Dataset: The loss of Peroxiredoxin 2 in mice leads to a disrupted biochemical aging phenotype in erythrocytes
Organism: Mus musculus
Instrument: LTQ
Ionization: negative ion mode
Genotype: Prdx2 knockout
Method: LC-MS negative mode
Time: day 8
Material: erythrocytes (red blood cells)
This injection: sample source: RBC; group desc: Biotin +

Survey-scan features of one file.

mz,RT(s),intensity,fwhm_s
364.9,33,1.3e4,2
530.8,33,3.4e4,2
265.0,34,3.6e5,3
132.1,34,8.3e4,3
339.0,34,6.3e4,3
122.3,34,1.8e4,5
185.0,34,1.7e5,2
450.8,34,2.5e4,2
370.9,34,1.5e4,2
191.1,34,1.3e4,3
167.1,35,2.8e4,2
362.8,36,2.9e4,2
282.9,36,2.8e4,2
460.6,36,1.2e4,2
169.0,36,8.7e4,3
266.9,36,3.3e4,3
380.7,36,2.1e4,2
269.0,36,2.0e4,3
285.0,36,2.0e4,3
187.0,36,1.8e4,3
195.0,37,3.4e5,3
292.9,37,1.8e5,3
390.6,37,1.4e5,2
488.5,37,8.9e4,2
143.0,37,6.1e4,5
171.1,37,4.3e4,3
586.4,37,3.8e4,2
364.7,37,3.3e4,3
130.1,37,2.0e4,3
117.1,37,1.9e4,3
229.0,37,1.8e4,3
284.9,37,1.7e4,3
560.3,37,1.7e4,2
366.8,37,1.5e4,3
464.6,37,1.4e4,2
382.9,37,1.4e4,4
506.0,37,2.2e4,2
252.5,37,1.3e4,2
603.6,37,1.2e4,2
146.1,38,2.1e4,8
611.1,38,8.1e4,4
206.9,38,3.1e4,2
708.8,38,3.1e4,2
133.0,39,2.5e5,2
135.0,39,9.7e4,2
514.8,39,1.8e4,2
181.9,39,1.6e4,2
195.8,39,8.6e4,2
193.7,39,8.2e4,2
462.4,39,5.1e4,3
460.3,39,4.1e4,2
141.0,39,3.5e4,2
517.4,39,2.7e4,2
302.9,39,2.4e4,2
99.2,40,2.1e5,3
197.8,40,5.3e4,2
464.4,40,4.6e4,2
516.7,40,2.7e4,6
461.4,40,2.7e4,2
513.5,40,2.7e4,6
329.1,40,2.5e4,1
159.0,40,2.2e4,3
565.1,40,2.0e4,5
301.5,40,1.9e4,3
407.3,40,1.9e4,2
329.9,40,1.7e4,6
356.6,40,1.6e4,5
519.3,40,1.5e4,4
303.9,40,1.3e4,2
193.1,40,2.4e4,3
119.0,40,1.5e5,2
121.1,40,6.1e4,2
202.8,40,5.9e4,2
213.0,40,4.9e4,2
394.2,40,4.4e4,4
215.0,40,3.8e4,2
218.7,40,3.8e4,4
398.4,40,3.3e4,4
176.9,40,2.9e4,1
414.4,40,2.5e4,3
204.9,40,2.2e4,2
216.9,40,2.1e4,1
562.4,40,2.0e4,3
526.2,40,1.9e4,3
111.1,40,1.8e4,1
308.9,40,1.7e4,5
441.7,40,1.7e4,2
400.4,40,1.7e4,2
109.1,40,1.6e4,3
201.1,40,1.6e4,3
490.1,40,1.4e4,3
125.1,41,1.2e5,2
434.7,41,5.3e4,3
388.7,41,5.3e4,3
334.6,41,4.5e4,2
633.3,41,4.2e4,2
466.6,41,4.1e4,3
127.1,41,4.1e4,2
588.4,41,3.1e4,2
612.2,41,2.9e4,2
412.5,41,2.8e4,3
534.5,41,2.8e4,2
412.0,41,2.8e4,4
482.5,41,2.7e4,2
234.8,41,2.7e4,1
408.7,41,2.6e4,2
536.2,41,2.6e4,3
533.5,41,2.5e4,3
440.6,41,2.5e4,2
137.0,41,2.4e4,2
424.7,41,2.4e4,1
428.2,41,2.3e4,2
382.6,41,2.3e4,4
454.6,41,2.2e4,4
655.2,41,2.2e4,4
340.7,41,2.2e4,3
477.6,41,2.2e4,3
430.8,41,1.9e4,5
443.6,41,1.9e4,3
419.6,41,1.8e4,3
400.9,41,1.8e4,2
220.9,41,1.8e4,2
591.6,41,1.7e4,5
498.7,41,1.7e4,3
446.5,41,1.7e4,2
546.4,41,1.6e4,3
574.3,41,1.5e4,3
524.5,41,1.5e4,4
501.7,41,1.5e4,4
629.1,41,1.4e4,3
326.8,41,1.4e4,3
481.7,41,1.3e4,5
518.8,41,1.3e4,5
479.5,41,1.3e4,1
320.7,41,1.3e4,4
392.6,41,1.3e4,2
525.5,41,1.3e4,5
502.6,41,1.3e4,4
814.4,41,1.3e4,4
576.8,41,1.3e4,2
145.1,41,5.4e5,4
228.8,41,2.0e5,4
305.2,41,1.3e5,2
328.7,41,9.4e4,2
350.6,41,9.2e4,2
344.6,41,8.4e4,2
266.8,41,8.3e4,2
366.7,41,8.1e4,2
450.5,41,7.6e4,2
250.8,41,7.0e4,2
260.8,41,5.4e4,4
472.6,41,4.5e4,2
173.0,41,4.3e4,2
461.9,41,4.1e4,4
518.2,41,3.8e4,2
488.5,41,3.7e4,2
434.0,41,3.6e4,3
129.1,41,3.5e4,4
312.6,41,3.2e4,3
476.5,41,3.1e4,2
428.7,41,3.1e4,3
442.6,41,3.0e4,2
360.6,41,2.8e4,3
522.6,41,2.8e4,4
404.6,41,2.8e4,2
589.5,41,2.8e4,2
572.2,41,2.7e4,2
445.7,41,2.4e4,2
432.9,41,2.4e4,4
565.9,41,2.4e4,3
431.8,41,2.4e4,3
549.6,41,2.3e4,3
474.6,41,2.3e4,3
495.7,41,2.3e4,4
468.6,41,2.3e4,4
568.4,41,2.3e4,5
471.8,41,2.3e4,3
478.6,41,2.2e4,3
500.6,41,2.2e4,5
490.7,41,2.1e4,4
681.8,41,2.0e4,5
649.2,41,2.0e4,3
436.6,41,2.0e4,4
256.9,41,2.0e4,3
543.5,41,2.0e4,3
384.3,41,1.9e4,3
418.0,41,1.9e4,3
427.3,41,1.9e4,3
507.0,41,1.9e4,4
647.9,41,1.8e4,4
504.7,41,1.8e4,3
551.7,41,1.8e4,5
695.5,41,1.8e4,4
624.4,41,1.8e4,3
554.6,41,1.8e4,3
288.6,41,1.8e4,4
582.5,41,1.7e4,4
638.0,41,1.7e4,5
642.0,41,1.7e4,3
470.9,41,1.7e4,5
627.7,41,1.7e4,3
444.5,41,1.7e4,5
561.4,41,1.6e4,3
602.5,41,1.6e4,3
147.1,41,1.6e4,5
601.8,41,1.6e4,4
639.3,41,1.5e4,5
606.5,41,1.5e4,5
545.3,41,1.4e4,3
665.9,41,1.4e4,4
541.4,41,1.4e4,4
486.4,41,1.3e4,3
531.3,41,1.3e4,5
670.2,41,1.3e4,3
521.7,41,1.2e4,6
319.7,41,1.2e4,4
161.0,42,3.0e5,5
244.8,42,2.3e5,4
456.8,42,3.8e4,5
634.2,42,3.5e4,3
272.8,42,3.4e4,2
179.1,42,3.3e4,3
532.5,42,2.4e4,3
543.9,42,2.4e4,4
452.4,42,2.3e4,3
122.3,42,2.3e4,11
459.1,42,2.1e4,2
539.3,42,2.1e4,5
485.6,42,2.0e4,5
510.7,42,2.0e4,4
540.8,42,1.9e4,4
288.9,42,1.9e4,4
487.5,42,1.9e4,3
390.8,42,1.9e4,4
663.9,42,1.8e4,1
577.9,42,1.8e4,5
617.7,42,1.8e4,3
644.6,42,1.7e4,4
615.6,42,1.7e4,2
555.3,42,1.7e4,3
659.7,42,1.7e4,4
426.1,42,1.7e4,3
455.8,42,1.7e4,5
777.9,42,1.7e4,5
448.9,42,1.6e4,4
497.4,42,1.6e4,4
323.9,42,1.6e4,5
553.8,42,1.6e4,5
566.6,42,1.5e4,3
606.8,42,1.5e4,3
437.2,42,1.4e4,5
519.9,42,1.4e4,3
579.9,42,1.4e4,4
262.8,42,1.4e4,5
722.6,42,1.3e4,4
651.2,42,1.3e4,4
685.4,42,1.3e4,4
413.7,42,1.3e4,3
702.4,42,1.3e4,2
737.4,42,1.3e4,3
568.7,42,1.2e4,2
740.6,42,1.2e4,4
762.8,42,1.2e4,2
150.9,42,3.4e5,3
107.0,42,1.1e5,93
244.2,42,4.9e4,4
369.8,42,4.7e4,5
307.9,42,3.8e4,3
291.9,42,3.3e4,3
537.5,42,2.7e4,4
284.9,42,2.7e4,3
556.6,42,2.5e4,5
189.1,42,2.5e4,4
596.9,42,2.4e4,3
515.7,42,2.0e4,4
331.8,42,2.0e4,3
678.7,42,2.0e4,3
491.7,42,1.9e4,4
641.5,42,1.9e4,2
653.0,42,1.7e4,3
493.8,42,1.7e4,4
526.9,42,1.7e4,2
797.4,42,1.6e4,2
677.6,42,1.6e4,2
699.9,42,1.6e4,3
559.6,42,1.6e4,3
607.7,42,1.6e4,4
640.6,42,1.6e4,2
717.8,42,1.6e4,4
547.7,42,1.5e4,3
684.4,42,1.5e4,3
375.6,42,1.5e4,4
330.8,42,1.4e4,7
656.6,42,1.4e4,4
712.4,42,1.4e4,4
298.0,42,1.4e4,3
692.0,42,1.3e4,4
352.7,42,1.3e4,4
623.7,42,1.3e4,5
710.5,42,1.2e4,3
924.5,42,1.2e4,2
186.1,42,1.2e6,3
270.0,42,1.8e5,3
232.1,42,1.2e5,3
373.0,42,9.4e4,3
411.0,42,5.3e4,3
184.4,42,4.7e4,3
469.7,42,4.6e4,3
229.9,42,4.6e4,3
276.2,42,4.2e4,2
219.0,42,4.0e4,5
268.0,42,3.7e4,3
124.1,42,3.5e4,4
252.0,42,3.0e4,3
594.7,42,3.0e4,4
391.8,42,2.8e4,4
231.0,42,2.5e4,5
385.8,42,2.5e4,4
494.9,42,2.4e4,3
475.7,42,2.3e4,4
652.2,42,2.2e4,5
409.9,42,2.1e4,4
183.2,42,2.1e4,3
496.9,42,2.0e4,4
600.7,42,1.7e4,5
437.8,42,1.6e4,4
291.1,42,1.5e4,4
558.7,42,1.5e4,3
656.1,42,1.5e4,5
690.6,42,1.5e4,3
783.5,42,1.5e4,3
492.8,42,1.4e4,4
570.6,42,1.4e4,4
662.7,42,1.4e4,3
746.5,42,1.4e4,4
798.1,42,1.4e4,3
592.5,42,1.4e4,3
835.6,42,1.3e4,3
721.4,42,1.3e4,4
382.1,42,1.3e4,3
771.4,42,1.3e4,4
787.0,42,1.3e4,2
694.7,42,1.3e4,4
185.3,43,2.6e5,3
285.9,43,1.1e5,3
453.6,43,5.7e4,3
395.1,43,4.7e4,3
372.1,43,4.4e4,3
224.1,43,4.3e4,3
575.4,43,2.7e4,4
391.2,43,2.2e4,5
569.4,43,1.9e4,4
407.7,43,1.9e4,4
658.7,43,1.8e4,3
646.7,43,1.7e4,4
313.9,43,1.7e4,3
764.9,43,1.3e4,2
507.7,43,1.3e4,4
828.7,43,1.3e4,2
598.9,43,1.3e4,3
703.0,43,1.3e4,4
222.1,43,8.9e4,3
269.2,43,8.0e4,3
353.8,43,5.1e4,3
578.8,43,1.9e4,5
510.1,43,1.7e4,2
226.0,43,1.7e4,3
254.1,43,1.6e4,4
491.0,43,1.5e4,5
167.2,43,1.5e4,4
851.5,43,1.3e4,1
250.3,43,1.3e4,3
512.8,43,1.3e4,2
815.0,43,1.2e4,3
371.0,43,1.2e4,4
452.8,44,2.2e4,2
282.2,44,1.6e4,3
846.2,44,1.4e4,3
621.3,44,1.4e4,5
150.3,44,4.2e4,4
157.1,44,1.5e4,135
149.1,44,1.4e4,9
99.2,45,1.6e5,14
355.1,46,3.8e4,3
328.1,46,3.1e4,4
130.2,46,1.9e4,3
154.1,46,1.5e4,3
306.1,46,3.4e5,3
344.0,46,2.7e4,3
341.7,46,1.3e4,3
346.1,48,3.9e4,3
228.1,49,2.5e4,3
113.1,50,1.8e4,3
288.1,54,2.0e4,2
263.8,57,1.5e4,2
127.1,61,1.3e4,4
151.1,67,3.1e5,3
168.0,74,7.4e4,2
229.8,74,1.4e4,2
135.1,75,2.1e4,2
